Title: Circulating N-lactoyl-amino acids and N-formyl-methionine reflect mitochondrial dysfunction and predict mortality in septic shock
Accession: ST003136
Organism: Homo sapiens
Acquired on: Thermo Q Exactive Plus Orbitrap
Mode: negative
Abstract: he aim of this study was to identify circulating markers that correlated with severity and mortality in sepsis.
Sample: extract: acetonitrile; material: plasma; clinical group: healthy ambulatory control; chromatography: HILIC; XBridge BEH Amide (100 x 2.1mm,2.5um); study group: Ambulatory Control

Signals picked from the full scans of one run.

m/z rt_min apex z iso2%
634.373 2.00 6.0e4 - -
155.033 2.00 5.3e4 - -
142.087 2.00 5.3e4 - -
636.389 2.00 5.2e4 - -
198.041 2.00 5.0e4 - -
147.045 2.00 4.5e4 - -
145.041 2.00 4.5e4 - -
451.307 2.00 4.4e4 - -
189.041 2.00 4.2e4 - -
171.066 2.00 4.2e4 - -
93.035 2.02 9.8e5 1 -
165.056 2.02 8.8e5 1 -
178.815 2.02 2.0e5 - -
125.036 2.02 1.1e5 - -
429.234 2.02 4.2e4 - -
184.062 2.02 3.6e4 - -
410.987 2.04 7.0e4 - -
293.008 2.06 6.5e4 - -
291.010 2.06 6.2e4 - -
169.850 2.08 6.4e5 - -
167.852 2.08 4.7e5 - -
301.683 2.08 2.8e5 - -
186.077 2.08 1.4e5 - -
885.550 2.08 1.2e5 - -
392.289 2.08 6.6e4 - -
255.965 2.08 6.4e4 - -
114.986 2.08 4.0e4 - -
307.677 2.08 3.7e4 - -
222.765 2.10 4.9e5 - -
182.825 2.10 4.0e5 - -
303.681 2.10 3.4e5 - -
250.766 2.10 2.1e5 - -
171.848 2.10 2.0e5 - -
305.679 2.10 1.7e5 - -
158.845 2.10 9.7e4 - -
299.685 2.10 8.6e4 - -
218.896 2.10 5.8e4 - -
243.765 2.10 5.6e4 - -
296.688 2.10 5.0e4 - -
224.963 2.10 4.2e4 - -
115.004 2.12 5.2e5 1 -
189.004 2.12 4.7e5 - -
127.040 2.12 3.4e5 - -
339.002 2.12 3.4e5 1 -
184.823 2.12 2.2e5 - -
598.252 2.12 1.9e5 1 84
179.844 2.12 1.8e5 - -
160.843 2.12 1.8e5 - -
181.842 2.12 1.7e5 - -
270.928 2.12 1.3e5 - -
228.954 2.12 1.3e5 - -
226.956 2.12 1.2e5 - -
162.841 2.12 9.1e4 - -
78.921 2.12 8.7e4 - -
267.099 2.12 7.6e4 - -
253.967 2.12 6.8e4 - -
298.686 2.12 5.0e4 - -
357.101 2.12 4.5e4 - -
177.870 2.12 4.5e4 - -
226.961 2.12 4.1e4 - -
337.004 2.14 3.0e5 1 -
561.207 2.14 1.5e5 1 100
268.930 2.14 1.3e5 - -
78.917 2.14 1.2e5 - -
246.770 2.14 1.1e5 - -
176.850 2.14 9.0e4 - -
207.051 2.14 8.9e4 - -
622.252 2.14 8.6e4 1 99
604.282 2.14 8.6e4 - -
181.928 2.14 7.6e4 - -
179.930 2.14 7.4e4 - -
80.941 2.14 7.3e4 - -
602.284 2.14 6.4e4 - -
78.895 2.14 5.5e4 - -
252.764 2.14 5.2e4 - -
182.840 2.14 4.9e4 - -
205.901 2.14 4.7e4 - -
198.799 2.14 4.6e4 - -
220.894 2.14 4.1e4 - -
78.916 2.14 3.7e4 - -
104.026 2.14 3.7e4 - -
574.252 2.16 4.9e5 1 101
224.763 2.16 3.5e5 - -
248.768 2.16 2.5e5 - -
375.605 2.16 1.6e5 - -
602.263 2.16 1.4e5 1 -
600.269 2.16 1.2e5 1 -
377.603 2.16 1.1e5 - -
564.331 2.16 4.7e4 - -
871.690 2.16 4.2e4 - -
220.767 2.18 2.1e5 - -
207.066 2.18 1.2e5 - -
226.761 2.18 8.9e4 - -
151.044 2.18 5.4e4 - -
257.078 2.18 5.3e4 - -
121.029 2.20 1.0e6 1 -
230.977 2.20 9.8e5 1 97
161.009 2.20 1.4e5 - -
373.607 2.20 1.1e5 - -
303.099 2.20 5.1e4 - -
132.067 2.20 3.8e4 - -
73.030 2.22 5.9e5 - -
117.019 2.22 2.9e5 - -
80.914 2.22 1.4e5 - -
91.056 2.22 7.7e4 - -
113.061 2.22 7.6e4 - -
80.892 2.22 6.3e4 - -
275.970 2.24 1.7e5 - -
209.082 2.24 1.3e5 - -
159.041 2.24 9.9e4 - -
628.361 2.24 5.1e4 - -
609.332 2.24 4.6e4 - -
343.086 2.24 3.8e4 - -
425.064 2.24 3.8e4 - -
141.031 2.24 3.8e4 - -
561.331 2.26 6.6e5 1 -
563.347 2.26 5.5e5 1 -
603.350 2.26 5.2e5 1 -
254.623 2.26 3.0e5 - -
585.331 2.26 3.0e5 1 -
565.363 2.26 3.0e5 1 -
197.057 2.26 2.7e5 1 -
600.331 2.26 2.6e5 - -
626.346 2.26 2.5e5 - -
194.057 2.26 2.1e5 - -
273.972 2.26 1.9e5 - -
113.036 2.26 1.4e5 - -
253.083 2.26 1.2e5 - -
539.337 2.26 9.6e4 - -
152.048 2.26 8.1e4 - -
179.046 2.26 7.3e4 - -
246.966 2.26 5.4e4 - -
244.968 2.26 4.7e4 - -
106.047 2.26 4.2e4 - -
583.317 2.26 4.0e4 - -
345.156 2.26 4.0e4 - -
551.348 2.26 3.8e4 - -
587.346 2.26 3.8e4 - -
111.020 2.28 6.9e5 1 -
568.362 2.28 2.1e5 1 -
135.045 2.28 1.2e5 - -
105.038 2.28 1.1e5 - -
140.986 2.28 1.1e5 - -
279.965 2.28 1.0e5 - -
281.963 2.28 1.0e5 - -
257.734 2.28 8.4e4 - -
176.002 2.28 8.4e4 - -
259.731 2.28 7.8e4 - -
199.134 2.28 7.6e4 - -
319.005 2.28 7.4e4 - -
321.002 2.28 7.3e4 - -
279.035 2.28 5.5e4 - -
528.309 2.28 5.1e4 - -
622.373 2.28 4.7e4 - -
435.252 2.28 4.1e4 - -
134.895 2.30 4.7e5 - -
139.051 2.30 1.3e5 - -
136.892 2.30 1.2e5 - -
576.331 2.30 1.0e5 - -
187.028 2.30 9.4e4 - -
115.015 2.30 7.7e4 - -
281.033 2.30 6.0e4 - -
436.283 2.30 6.0e4 - -
151.007 2.30 4.4e4 - -
762.456 2.30 3.7e4 - -
538.335 2.32 5.2e5 - -
102.028 2.32 3.2e5 1 -
197.082 2.32 1.8e5 - -
106.044 2.32 1.3e5 - -
246.044 2.32 1.0e5 - -
504.309 2.32 1.0e5 1 -
596.358 2.32 1.0e5 - -
176.817 2.32 9.4e4 - -
180.813 2.32 6.9e4 - -
374.255 2.32 6.5e4 - -
199.061 2.32 5.2e4 - -
351.121 2.32 4.4e4 - -
693.389 2.32 4.1e4 - -
173.036 2.32 3.8e4 - -
200.039 2.34 8.0e5 1 5
167.083 2.34 3.5e5 1 -
124.040 2.34 2.7e5 - -
540.331 2.34 2.5e5 1 -
174.044 2.34 2.1e5 - -
198.114 2.34 1.5e5 - -
178.815 2.34 1.4e5 - -
233.067 2.34 1.3e5 - -
409.236 2.34 1.3e5 1 -
498.263 2.34 1.0e5 - -
183.027 2.34 6.5e4 - -
279.054 2.34 6.3e4 - -
276.994 2.34 6.0e4 - -
199.109 2.36 4.3e5 1 -
223.134 2.36 1.5e5 - -
259.130 2.36 1.4e5 - -
239.079 2.36 8.3e4 - -
526.293 2.36 8.1e4 1 -
278.992 2.36 6.1e4 - -
636.350 2.36 5.1e4 - -
475.328 2.36 4.2e4 - -
367.140 2.36 4.2e4 - -
558.332 2.36 4.1e4 - -
129.019 2.38 8.2e5 1 -
556.326 2.38 6.0e5 - -
480.310 2.38 5.6e5 1 4
265.072 2.38 5.3e5 1 -
552.331 2.38 3.2e5 1 -
173.045 2.38 1.9e5 - -
669.389 2.38 1.3e5 1 -
144.045 2.38 7.8e4 - -
275.055 2.38 6.3e4 - -
465.199 2.38 6.2e4 - -
169.051 2.38 6.0e4 - -
235.086 2.38 5.7e4 - -
149.945 2.38 5.2e4 - -
172.142 2.38 4.5e4 - -
566.384 2.38 4.3e4 - -
597.360 2.38 4.2e4 - -
530.302 2.40 1.3e5 1 29
153.067 2.40 6.5e4 - -
502.295 2.40 6.1e4 - -
535.315 2.40 5.8e4 - -
372.239 2.40 4.4e4 - -
478.294 2.42 8.7e5 1 -
156.991 2.42 2.8e5 - -
392.122 2.42 5.3e4 - -
113.024 2.44 5.7e5 - -
171.139 2.44 4.5e5 - -
260.064 2.44 1.5e5 - -
110.036 2.44 1.2e5 - -
540.366 2.44 6.5e4 - -
158.871 2.44 4.9e4 - -
136.863 2.44 3.9e4 - -
660.374 2.46 6.4e4 - -
160.868 2.46 3.9e4 - -
102.010 2.46 3.9e4 - -
96.970 2.48 2.0e5 - -
263.044 2.48 1.2e5 - -
289.106 2.48 4.2e4 - -
165.034 2.50 2.8e5 - -
150.056 2.50 1.9e5 - -
526.315 2.50 1.6e5 1 -
145.014 2.50 1.5e5 - -
196.038 2.50 1.3e5 - -
165.032 2.50 1.0e5 - -
98.967 2.50 9.9e4 - -
161.969 2.50 6.8e4 - -
183.078 2.50 5.6e4 - -
262.940 2.50 3.9e4 - -
476.278 2.52 1.0e6 1 -
145.051 2.52 5.6e5 - -
353.073 2.52 5.3e5 1 -
187.024 2.52 5.1e5 - -
169.123 2.52 4.1e5 1 -
166.051 2.52 2.0e5 - -
224.056 2.52 1.9e5 - -
512.269 2.52 1.9e5 1 -
256.059 2.52 1.3e5 - -
325.129 2.52 1.1e5 - -
162.056 2.52 9.7e4 - -
261.044 2.52 7.9e4 - -
158.993 2.52 7.6e4 - -
369.047 2.52 7.4e4 - -
198.992 2.52 7.0e4 - -
272.169 2.52 6.0e4 - -
297.171 2.52 5.5e4 - -
239.129 2.52 5.3e4 - -
278.041 2.52 5.1e4 - -
314.143 2.52 5.0e4 - -
452.279 2.54 8.9e5 1 -
166.039 2.54 6.3e5 - -
236.093 2.54 5.0e5 1 -
258.044 2.54 3.9e5 1 -
85.066 2.54 2.6e5 - -
227.067 2.54 2.1e5 - -
122.036 2.54 1.7e5 - -
469.227 2.54 1.6e5 - -
202.055 2.54 1.5e5 - -
181.051 2.54 1.3e5 - -
287.612 2.54 1.2e5 - -
150.018 2.54 1.1e5 - -
143.083 2.54 1.1e5 - -
175.097 2.54 1.0e5 - -
503.323 2.54 1.0e5 - -
185.013 2.54 1.0e5 - -
175.984 2.54 1.0e5 - -
474.262 2.54 9.1e4 - -
207.066 2.54 9.0e4 - -
309.207 2.54 8.1e4 - -
283.119 2.54 7.5e4 - -
249.024 2.54 7.4e4 - -
256.628 2.54 7.2e4 - -
128.072 2.54 6.9e4 - -
180.066 2.54 6.5e4 - -
219.124 2.54 6.1e4 - -
108.022 2.54 6.1e4 - -
229.145 2.54 6.1e4 - -
163.018 2.54 6.0e4 - -
139.040 2.54 5.6e4 - -
140.010 2.54 5.1e4 - -
255.160 2.54 4.9e4 - -
127.076 2.54 4.9e4 - -
461.109 2.54 4.8e4 - -
83.014 2.54 4.0e4 - -
129.056 2.56 1.0e6 1 -
149.028 2.56 8.0e5 - -
343.140 2.56 7.6e5 1 -
209.046 2.56 5.8e5 1 -
172.098 2.56 4.0e5 - -
199.098 2.56 3.6e5 - -
181.087 2.56 3.1e5 - -
247.045 2.56 2.7e5 - -
145.087 2.56 2.5e5 - -
117.929 2.56 2.4e5 - -
293.176 2.56 2.4e5 1 -
401.245 2.56 2.3e5 - -
181.009 2.56 1.8e5 - -
254.623 2.56 1.8e5 - -
157.051 2.56 1.7e5 - -
545.130 2.56 1.6e5 1 -
328.162 2.56 1.4e5 - -
184.000 2.56 1.4e5 - -
285.207 2.56 1.3e5 - -
269.140 2.56 1.2e5 - -
97.030 2.56 1.1e5 - -
169.087 2.56 1.1e5 - -
319.191 2.56 9.5e4 - -
192.103 2.56 8.9e4 - -
227.129 2.56 8.7e4 - -
232.119 2.56 8.4e4 - -
187.061 2.56 8.1e4 - -
277.156 2.56 6.5e4 - -
201.077 2.56 6.4e4 - -
271.166 2.56 6.1e4 - -
241.108 2.56 6.0e4 - -
135.012 2.56 5.9e4 - -
185.046 2.56 5.6e4 - -
211.098 2.56 5.2e4 - -
147.066 2.56 4.9e4 - -
136.991 2.56 4.9e4 - -
179.035 2.56 4.7e4 - -
168.067 2.56 4.5e4 - -
210.063 2.56 4.3e4 - -
126.020 2.56 3.9e4 - -
259.028 2.58 1.0e6 1 -
288.620 2.58 8.5e5 2 -
157.087 2.58 7.7e5 1 -
103.015 2.58 7.6e5 - -
203.129 2.58 6.6e5 1 -
253.108 2.58 5.2e5 1 -
283.264 2.58 4.8e5 1 -
202.109 2.58 4.7e5 1 -
165.055 2.58 4.1e5 - -
196.994 2.58 3.6e5 - -
265.108 2.58 3.4e5 1 -
206.082 2.58 3.3e5 1 -
154.947 2.58 3.2e5 - -
95.980 2.58 2.8e5 - -
295.112 2.58 2.6e5 2 -
176.984 2.58 2.5e5 - -
185.118 2.58 2.4e5 - -
341.124 2.58 2.3e5 - -
88.004 2.58 2.3e5 - -
96.978 2.58 2.1e5 - -
499.292 2.58 2.1e5 1 -
511.218 2.58 1.7e5 - -
179.038 2.58 1.7e5 - -
232.979 2.58 1.7e5 - -
174.955 2.58 1.6e5 - -
201.113 2.58 1.5e5 - -
389.091 2.58 1.5e5 - -
363.118 2.58 1.5e5 - -
232.925 2.58 1.5e5 - -
106.059 2.58 1.4e5 - -
269.027 2.58 1.3e5 - -
205.034 2.58 1.2e5 - -
471.243 2.58 1.2e5 - -
161.082 2.58 1.1e5 - -
197.057 2.58 1.1e5 - -
216.124 2.58 1.1e5 - -
254.961 2.58 1.1e5 - -
225.077 2.58 1.1e5 - -
143.071 2.58 9.7e4 - -
102.020 2.58 9.4e4 - -
139.007 2.58 9.1e4 - -
190.051 2.58 8.3e4 - -
187.098 2.58 8.3e4 - -
446.291 2.58 7.9e4 - -
154.051 2.58 7.5e4 - -
223.098 2.58 7.5e4 - -
287.088 2.58 7.5e4 - -
193.050 2.58 7.2e4 - -
214.109 2.58 7.1e4 - -
450.263 2.58 6.7e4 - -
433.281 2.58 6.5e4 - -
135.945 2.58 6.5e4 - -
197.093 2.58 6.4e4 - -
121.014 2.58 5.7e4 - -
193.087 2.58 5.6e4 - -
317.124 2.58 5.4e4 - -
